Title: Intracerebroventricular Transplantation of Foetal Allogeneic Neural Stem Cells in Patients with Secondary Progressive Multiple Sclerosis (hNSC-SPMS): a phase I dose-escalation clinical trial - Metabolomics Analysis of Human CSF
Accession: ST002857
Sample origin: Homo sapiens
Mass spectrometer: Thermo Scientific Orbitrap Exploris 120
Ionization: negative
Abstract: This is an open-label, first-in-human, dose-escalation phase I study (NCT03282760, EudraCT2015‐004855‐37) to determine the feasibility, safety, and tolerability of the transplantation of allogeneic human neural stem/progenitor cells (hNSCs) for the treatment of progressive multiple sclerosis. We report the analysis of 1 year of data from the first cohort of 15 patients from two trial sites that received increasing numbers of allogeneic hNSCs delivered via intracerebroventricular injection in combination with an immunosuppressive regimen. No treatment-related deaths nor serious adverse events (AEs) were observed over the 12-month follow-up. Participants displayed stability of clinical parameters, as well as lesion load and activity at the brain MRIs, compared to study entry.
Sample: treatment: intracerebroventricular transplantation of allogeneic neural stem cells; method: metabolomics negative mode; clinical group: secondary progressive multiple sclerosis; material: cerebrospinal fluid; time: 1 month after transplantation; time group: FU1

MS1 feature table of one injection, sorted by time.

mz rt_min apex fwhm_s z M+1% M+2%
700.5287 3.76 9.0e4 2 - - -
372.2939 3.76 8.9e4 3 - - -
173.0456 3.76 8.9e4 2 - - -
743.5392 3.76 7.7e4 3 - - -
776.5600 3.76 7.4e4 2 - - -
221.1214 3.77 1.2e6 4 - - -
155.0018 3.77 1.1e6 2 - - -
103.0401 3.77 1.0e6 4 - - -
874.4906 3.77 5.2e5 3 1 65 -
447.0640 3.77 4.0e5 2 1 27 23
828.5758 3.77 4.0e5 3 1 49 -
902.5219 3.77 3.5e5 4 1 76 -
281.2486 3.77 3.4e5 7 - - -
820.5639 3.77 3.2e5 2 1 61 40
129.0557 3.77 2.7e5 4 - - -
172.9579 3.77 2.6e5 1 - - -
329.2883 3.77 2.4e5 2 - - -
179.0350 3.77 1.5e5 2 - - -
453.2710 3.77 1.5e5 3 - - -
131.0350 3.77 1.5e5 5 - - -
535.0985 3.77 1.3e5 3 - - -
140.9861 3.77 1.3e5 3 - - -
311.0993 3.77 1.3e5 4 - - -
743.1937 3.77 1.1e5 3 - - -
631.2468 3.77 9.0e4 2 - - -
201.0768 3.77 8.7e4 3 - - -
222.1213 3.77 8.1e4 4 - - -
175.0612 3.77 7.5e4 2 - - -
185.0819 3.77 7.1e4 5 - - -
461.3488 3.77 6.6e4 1 - - -
855.6597 3.77 6.5e4 2 - - -
830.5919 3.77 1.3e6 3 1 56 20
593.1224 3.77 7.0e5 6 1 51 26
868.6073 3.77 4.8e5 2 1 57 -
792.5317 3.77 4.6e5 2 1 61 -
473.3850 3.77 4.2e5 4 1 35 -
117.0193 3.77 3.5e5 2 - - -
253.2173 3.77 3.2e5 2 - - -
685.1153 3.77 3.0e5 2 1 49 38
794.5476 3.77 2.4e5 2 - - -
